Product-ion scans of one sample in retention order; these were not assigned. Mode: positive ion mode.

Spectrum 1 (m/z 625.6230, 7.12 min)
      质荷比      相对强度
   74.096      0.18
  264.271      0.23
  282.270      0.01
  516.516      0.03
  534.524      0.59
  537.526      0.01
  552.536      0.28
  625.630      1.00

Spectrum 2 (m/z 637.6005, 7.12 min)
      质荷比      相对强度
   59.061      0.08
   86.071      1.00
   86.096      0.03
  534.528      0.62
  535.536      0.15
  536.538      0.86

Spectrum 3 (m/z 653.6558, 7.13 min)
      质荷比      相对强度
  102.128      0.44
  264.269      0.31
  265.276      0.03
  282.280      0.06
  334.247      0.03
  335.244      0.03
  516.520      0.08
  534.528      1.00
  535.531      0.07
  536.532      0.07
  552.534      0.49
  554.524      0.03
  653.659      0.93

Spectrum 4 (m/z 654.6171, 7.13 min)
      质荷比      相对强度
   86.058      0.05
  102.129      0.39
  103.088      0.24
  103.130      0.06
  103.139      0.02
  252.270      0.06
  253.282      0.04
  264.268      0.40
  265.273      0.21
  282.278      0.03
  283.286      0.03
  505.522      0.06
  516.519      0.07
  517.522      0.12
  534.507      0.17
  534.530      0.67
  535.529      1.00
  536.510      0.03
  536.540      0.05
  552.533      0.33
  552.562      0.05
  553.540      0.54
  555.557      0.06
  652.583      0.03

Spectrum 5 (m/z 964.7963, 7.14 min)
      质荷比      相对强度
  413.266      0.20
  574.518      1.00
  964.796      0.62

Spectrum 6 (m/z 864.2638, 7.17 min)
      质荷比      相对强度
  184.069      0.01
  221.088      0.02
  237.080      0.06
  266.994      0.01
  267.006      0.01
  281.052      0.05
  341.018      0.08
  355.071      0.23
  371.100      0.18
  429.089      0.12
  445.119      0.10
  503.111      0.05
  519.125      0.01
  519.158      0.02
  577.120      0.02
  601.532      0.01
  602.522      0.01
  630.287      0.01
  762.581      0.03
  762.611      0.06
  763.602      0.05
  764.597      0.01
  784.590      0.09
  785.595      0.07
  815.209      0.13
  829.222      0.01
  861.587      0.01
  864.268      1.00

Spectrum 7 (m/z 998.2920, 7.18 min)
      质荷比      相对强度
  207.033      0.01
  221.084      0.01
  223.063      0.02
  266.999      0.02
  281.052      0.08
  295.105      0.01
  297.082      0.02
  341.019      0.08
  355.071      0.23
  371.102      0.30
  415.038      0.02
  429.090      0.21
  445.121      0.21
  503.109      0.12
  519.140      0.05
  577.127      0.01
  593.159      0.01
  651.147      0.01
  725.165      0.01
  741.197      0.01
  947.226      0.01
  963.254      0.21
  995.105      0.01
  998.290      1.00

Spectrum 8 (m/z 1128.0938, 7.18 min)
      质荷比      相对强度
  574.516      0.50
  575.520      1.00
  576.526      0.50

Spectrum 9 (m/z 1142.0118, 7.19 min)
      质荷比      相对强度
  184.072      0.19
  185.075      0.03
  590.488      0.40
  590.504      0.11
  590.528      0.03
  605.488      0.05
  725.498      0.06
  762.565      0.21
  762.611      1.00
  763.608      0.76
  764.607      0.08
  784.566      0.03
  784.601      0.27
  785.554      0.03
  785.576      0.12
  785.620      0.06
  800.559      0.09
 1071.844      0.05
 1141.999      0.03

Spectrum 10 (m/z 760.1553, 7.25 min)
      质荷比      相对强度
  179.981      0.03
  184.070      0.06
  309.206      0.05
  445.211      0.05
  492.349      0.19
  579.534      1.00
  612.244      0.07
  758.519      0.16

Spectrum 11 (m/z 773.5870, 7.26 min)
      质荷比      相对强度
  184.074      0.11
  492.346      0.02
  579.536      0.04
  601.526      0.02
  725.516      0.12
  762.601      1.00
  763.601      0.02
  773.595      0.24

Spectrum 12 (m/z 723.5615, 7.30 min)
      质荷比      相对强度
  579.537      0.02
  580.539      0.27
  581.542      0.21
  582.546      1.00
  723.566      0.96

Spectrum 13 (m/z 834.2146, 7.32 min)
      质荷比      相对强度
  207.031      0.01
  223.064      0.02
  266.999      0.02
  281.052      0.05
  297.083      0.02
  299.064      0.01
  341.018      0.04
  355.071      0.17
  371.102      0.21
  429.090      0.07
  445.122      0.10
  447.101      0.01
  503.108      0.01
  521.125      0.01
  580.539      0.01
  731.439      0.01
  774.478      0.02
  834.221      1.00

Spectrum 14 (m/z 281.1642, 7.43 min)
      质荷比      相对强度
  121.028      0.03
  122.032      0.05
  123.037      0.03
  149.023      0.57
  150.026      0.81
  151.028      1.00
  205.087      0.05
  206.089      0.09
  207.090      0.19
  281.164      0.29

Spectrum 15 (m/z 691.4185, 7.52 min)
      质荷比      相对强度
  301.140      0.29
  413.267      1.00
  551.342      0.02
  691.422      0.34

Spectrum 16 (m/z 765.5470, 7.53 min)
      质荷比      相对强度
  102.128      0.65
  103.131      0.10
  184.071      0.06
  495.275      0.03
  552.334      0.06
  579.534      0.10
  580.538      1.00
  608.398      0.07
  663.452      0.10
  664.454      0.44
  763.135      0.04

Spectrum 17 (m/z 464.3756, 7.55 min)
      质荷比      相对强度
   74.098      0.53
   88.117      0.08
  149.023      0.04
  165.090      0.02
  171.136      0.03
  207.036      0.05
  341.011      0.06
  343.017      0.15
  382.389      0.06
  382.408      0.07
  429.072      0.07
  429.113      0.12
  429.362      0.04
  431.087      0.10
  447.098      0.13
  447.289      0.07
  447.363      0.07
  464.375      1.00

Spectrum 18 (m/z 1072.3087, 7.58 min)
      质荷比      相对强度
  221.084      0.02
  223.064      0.01
  267.000      0.02
  281.052      0.07
  295.104      0.01
  297.082      0.02
  341.018      0.06
  355.071      0.23
  369.123      0.01
  371.102      0.25
  415.038      0.01
  429.090      0.17
  445.122      0.19
  503.109      0.09
  519.140      0.04
  577.126      0.03
  593.161      0.01
  667.183      0.01
  741.195      0.01
  799.186      0.01
  815.218      0.01
 1021.247      0.02
 1037.276      0.21
 1068.887      0.01
 1072.311      1.00

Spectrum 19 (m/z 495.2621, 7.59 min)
      质荷比      相对强度
  227.095      0.01
  301.143      0.01
  327.077      0.15
  383.141      0.22
  413.275      0.22
  439.205      0.26
  477.231      0.04
  478.373      0.01
  495.267      1.00

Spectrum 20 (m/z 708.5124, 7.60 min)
      质荷比      相对强度
  439.209      0.01
  495.266      0.06
  551.328      0.13
  607.390      0.17
  663.454      0.48
  706.250      0.02
  708.513      1.00

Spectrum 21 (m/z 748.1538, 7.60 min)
      质荷比      相对强度
   86.073      1.00
  748.151      0.19

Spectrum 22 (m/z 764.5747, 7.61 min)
      质荷比      相对强度
  101.108      0.01
  102.128      0.16
  184.073      0.02
  495.271      0.01
  551.333      0.02
  579.536      0.23
  607.396      0.02
  663.453      0.07
  762.138      0.01
  764.575      1.00

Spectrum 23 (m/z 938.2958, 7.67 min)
      质荷比      相对强度
  221.084      0.01
  223.065      0.01
  237.080      0.03
  266.998      0.01
  281.051      0.03
  297.081      0.01
  341.019      0.04
  355.071      0.13
  371.103      0.11
  415.036      0.01
  429.089      0.13
  445.122      0.08
  503.107      0.02
  519.143      0.02
  577.129      0.01
  878.416      0.01
  878.475      0.01
  889.238      0.11
  903.253      0.02
  938.286      1.00

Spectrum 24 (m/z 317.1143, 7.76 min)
      质荷比      相对强度
   88.115      0.02
  210.993      0.02
  214.946      0.01
  256.967      0.18
  256.987      0.01
  300.271      0.04
  317.116      1.00

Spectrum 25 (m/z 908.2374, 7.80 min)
      质荷比      相对强度
  223.064      0.01
  267.000      0.01
  281.051      0.04
  297.083      0.02
  341.019      0.04
  355.071      0.13
  371.101      0.16
  429.090      0.08
  445.121      0.11
  503.112      0.01
  519.142      0.01
  521.123      0.01
  908.242      1.00

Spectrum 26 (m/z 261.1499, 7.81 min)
      质荷比      相对强度
   98.974      1.00
   99.982      0.19
  140.000      0.08
  140.009      0.17
  159.000      0.12
  159.036      0.36
  159.998      0.12
  160.030      0.42
  201.074      0.13
  220.055      0.28

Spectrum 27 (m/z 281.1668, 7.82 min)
      质荷比      相对强度
  121.027      0.04
  122.030      0.04
  123.032      0.06
  149.023      0.55
  150.026      0.77
  151.027      1.00
  205.085      0.04
  206.089      0.12
  207.090      0.21
  281.163      0.27

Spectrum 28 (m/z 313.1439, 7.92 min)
      质荷比      相对强度
   59.064      0.02
   65.042      0.02
   88.116      0.02
   91.055      0.78
  149.022      1.00
  187.025      0.02
  205.084      0.27
  212.088      0.04
  239.068      0.04
  263.234      0.02
  296.202      0.04
  296.221      0.03
  313.146      0.56

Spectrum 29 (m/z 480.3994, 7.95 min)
      质荷比      相对强度
   88.112      0.72
   89.115      0.25
   90.102      0.03
   90.123      0.03
  167.992      0.16
  174.135      0.02
  193.087      0.01
  223.060      0.03
  223.069      0.02
  281.051      0.09
  297.088      0.07
  414.275      0.02
  462.233      0.02
  462.253      0.01
  463.127      0.08
  463.381      0.05
  480.401      1.00

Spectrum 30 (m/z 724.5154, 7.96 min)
      质荷比      相对强度
  496.270      0.03
  496.288      0.04
  551.331      0.05
  552.330      0.11
  607.399      0.04
  608.394      0.19
  663.431      0.03
  663.466      0.06
  664.459      1.00
  724.521      0.81

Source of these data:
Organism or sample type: Homo sapiens
Run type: standard
Method: reversed-phase LC-MS positive mode QTOF
Material: lipid standards
Project: Metabolomics Workbench ST000743 - GNPS - Metabolomics of bariatric weight loss
